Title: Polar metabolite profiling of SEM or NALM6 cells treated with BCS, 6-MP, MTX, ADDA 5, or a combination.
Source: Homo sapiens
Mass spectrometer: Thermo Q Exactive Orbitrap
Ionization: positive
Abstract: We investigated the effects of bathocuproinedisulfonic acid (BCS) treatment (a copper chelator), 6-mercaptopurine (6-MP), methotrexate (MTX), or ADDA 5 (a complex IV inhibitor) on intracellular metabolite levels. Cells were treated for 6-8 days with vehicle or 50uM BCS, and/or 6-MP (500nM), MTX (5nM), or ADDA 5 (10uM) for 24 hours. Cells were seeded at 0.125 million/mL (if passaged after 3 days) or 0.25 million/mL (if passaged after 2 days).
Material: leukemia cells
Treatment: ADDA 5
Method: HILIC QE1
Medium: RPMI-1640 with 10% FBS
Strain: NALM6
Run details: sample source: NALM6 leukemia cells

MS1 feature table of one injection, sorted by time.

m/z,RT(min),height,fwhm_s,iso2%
367.005,4.78,6.4e5,10,-
138.115,4.78,5.3e5,43,-
365.997,4.78,5.1e5,41,-
82.052,4.78,4.7e5,6,-
184.006,4.78,4.3e5,113,-
111.066,4.78,4.3e5,8,-
612.999,4.78,4.3e5,11,-
352.018,4.78,3.9e5,10,-
228.134,4.78,3.6e5,14,-
144.080,4.78,3.2e5,16,-
335.015,4.78,2.8e5,13,-
287.087,4.78,2.7e5,11,-
398.010,4.78,2.7e5,51,-
76.039,4.78,2.6e5,26,-
299.123,4.78,2.5e5,21,-
285.072,4.78,2.4e5,8,-
271.093,4.78,2.4e5,24,-
153.111,4.78,2.2e5,13,-
271.038,4.78,2.2e5,49,-
188.091,4.78,2.2e5,19,-
511.020,4.78,2.1e5,8,-
628.993,4.78,2.1e5,6,-
200.001,4.78,2.1e5,10,-
276.071,4.78,1.8e5,8,-
136.021,4.78,1.7e5,273,-
429.016,4.78,1.7e5,40,-
128.045,4.78,1.6e5,14,-
335.105,4.78,1.6e5,16,-
245.076,4.78,1.6e5,11,-
370.999,4.78,1.5e5,26,-
101.034,4.78,1.5e5,19,-
301.048,4.78,1.5e5,14,-
360.092,4.78,1.3e5,21,-
191.027,4.78,1.2e5,25,-
225.086,4.78,1.2e5,30,-
272.076,4.78,1.1e5,10,-
431.093,4.78,1.1e5,8,-
254.065,4.78,1.1e5,77,-
359.108,4.78,1.0e5,11,-
227.066,4.78,9.9e4,14,-
355.005,4.78,9.7e4,6,-
237.163,4.78,9.5e4,16,-
293.041,4.78,9.5e4,27,-
165.995,4.78,8.6e4,6,-
110.071,4.78,8.5e4,32,-
200.175,4.78,8.3e4,16,-
251.102,4.78,7.8e4,13,-
170.044,4.78,7.5e4,11,-
205.085,4.78,6.3e4,14,-
206.066,4.80,4.1e5,35,-
146.980,4.80,3.0e5,21,-
526.021,4.80,2.5e5,13,-
91.107,4.80,1.2e5,38,-
132.096,4.80,1.1e5,19,-
147.055,4.80,9.5e4,99,-
139.113,4.80,9.4e4,14,-
124.097,4.83,1.4e5,56,-
322.093,4.86,2.9e5,8,-
350.157,4.86,2.1e5,21,-
273.071,4.86,2.0e5,14,-
243.097,4.86,1.6e5,35,-
258.097,4.86,1.6e5,37,-
212.164,4.86,1.0e5,40,-
142.086,4.86,8.8e4,58,-
396.163,4.86,7.7e4,6,-
104.070,4.88,5.9e5,21,-
434.935,4.88,5.7e5,38,-
239.148,4.88,1.7e5,138,-
227.102,4.88,1.6e5,22,-
244.088,4.88,1.5e5,80,-
192.138,4.88,1.5e5,58,-
328.175,4.88,1.2e5,37,-
229.081,4.88,1.2e5,18,-
359.371,4.88,1.1e5,75,-
198.148,4.88,1.1e5,72,-
289.072,4.88,9.7e4,22,-
317.134,4.88,9.3e4,21,-
530.977,4.88,9.2e4,11,-
747.572,4.88,7.9e4,13,-
354.152,4.88,6.9e4,27,-
124.093,4.91,6.1e5,11,-
130.061,4.91,3.7e5,37,-
217.082,4.91,3.6e5,18,-
115.061,4.91,1.6e5,16,-
89.071,4.91,1.6e5,42,-
127.056,4.91,1.4e5,11,-
200.164,4.91,1.2e5,46,-
154.097,4.91,8.5e4,45,-
199.071,4.91,8.4e4,61,-
104.053,4.94,4.4e5,19,-
86.060,4.94,3.9e5,22,-
128.058,4.94,3.4e5,13,-
126.053,4.94,2.2e5,16,-
213.087,4.94,2.2e5,35,-
131.081,4.94,1.6e5,32,-
704.578,4.94,1.5e5,13,-
107.065,4.94,1.3e5,19,-
282.115,4.94,1.3e5,153,-
242.065,4.94,1.2e5,59,-
214.090,4.94,1.2e5,74,-
374.362,4.94,1.1e5,24,-
143.056,4.94,1.1e5,14,-
213.098,4.94,1.1e5,56,-
254.120,4.94,1.0e5,55,-
87.055,4.94,1.0e5,10,-
211.169,4.94,9.9e4,56,-
774.598,4.94,9.8e4,22,-
354.336,4.94,9.5e4,14,-
809.586,4.94,8.8e4,10,-
113.107,4.94,8.7e4,32,-
170.117,4.94,8.7e4,32,-
404.121,4.94,8.7e4,21,-
259.088,4.94,8.5e4,30,-
681.482,4.94,8.5e4,14,-
261.108,4.94,8.5e4,14,-
128.107,4.94,8.1e4,27,-
270.115,4.94,8.1e4,51,-
214.071,4.96,5.8e5,29,-
172.067,4.96,5.5e5,18,-
101.071,4.96,5.4e5,16,-
734.568,4.96,4.3e5,18,-
72.068,4.96,2.5e5,26,-
784.584,4.96,2.4e5,16,-
85.076,4.96,2.2e5,16,-
166.053,4.96,2.1e5,21,-
759.571,4.96,1.8e5,34,-
128.070,4.96,1.7e5,55,-
172.141,4.96,1.2e5,87,-
719.576,4.96,1.2e5,22,-
796.619,4.96,1.1e5,42,-
452.246,4.96,1.0e5,79,-
176.139,4.96,9.6e4,34,-
794.604,4.96,9.6e4,19,-
197.103,4.96,9.4e4,48,-
273.108,4.96,8.8e4,34,-
309.226,4.96,8.6e4,72,-
104.107,4.96,7.2e4,13,-
158.068,4.99,6.5e5,21,-
285.058,4.99,1.2e5,34,-
198.104,4.99,1.1e5,24,-
813.682,4.99,9.5e4,14,-
313.118,4.99,9.4e4,80,-
790.621,4.99,9.4e4,38,-
187.071,4.99,8.1e4,16,-
140.044,5.02,2.8e5,18,-
137.045,5.02,2.6e5,22,-
838.912,5.02,2.4e5,32,-
270.060,5.02,1.9e5,32,-
270.315,5.02,1.7e5,47,-
146.060,5.02,1.4e5,22,-
157.071,5.02,1.3e5,21,-
448.232,5.02,1.2e5,64,-
150.026,5.02,1.1e5,98,-
368.425,5.02,1.1e5,69,-
813.617,5.02,1.1e5,22,-
155.075,5.02,1.0e5,16,-
298.127,5.02,9.8e4,43,-
664.456,5.02,9.7e4,34,-
151.096,5.02,9.6e4,77,-
173.055,5.04,1.9e5,32,-
326.105,5.04,1.2e5,35,-
286.098,5.04,1.0e5,118,-
415.172,5.04,9.5e4,24,-
302.086,5.04,9.3e4,10,-
630.048,5.04,8.4e4,53,-
209.153,5.04,7.4e4,11,-
152.054,5.07,3.1e5,18,-
156.066,5.07,1.6e5,10,-
159.091,5.07,7.9e4,10,-
340.087,5.07,7.2e4,26,-
198.076,5.12,3.2e5,26,-
124.125,5.12,1.2e5,10,-
125.092,5.12,1.1e5,14,-
302.243,5.12,1.0e5,66,-
196.006,5.12,7.7e4,11,-
154.072,5.15,2.4e5,21,-
367.246,5.15,1.8e5,30,-
288.071,5.15,1.5e5,39,-
441.946,5.15,6.7e4,22,-
723.512,5.15,6.0e4,26,-
852.888,5.18,2.7e5,30,-
410.373,5.18,1.9e5,130,-
286.248,5.18,1.2e5,72,-
194.066,5.18,1.2e5,39,-
854.886,5.18,9.5e4,26,-
466.907,5.18,9.0e4,35,-
204.086,5.20,4.5e5,56,-
356.167,5.20,1.7e5,74,-
507.260,5.20,1.2e5,67,-
232.108,5.20,1.0e5,21,-
244.154,5.20,7.2e4,16,-
371.171,5.20,5.4e4,16,-
366.242,5.23,5.5e5,47,-
138.054,5.23,3.5e5,29,-
396.198,5.23,2.8e5,71,-
158.117,5.23,2.3e5,39,-
203.139,5.23,2.0e5,24,-
330.336,5.23,1.4e5,71,-
521.196,5.23,1.1e5,37,-
393.290,5.23,9.1e4,26,-
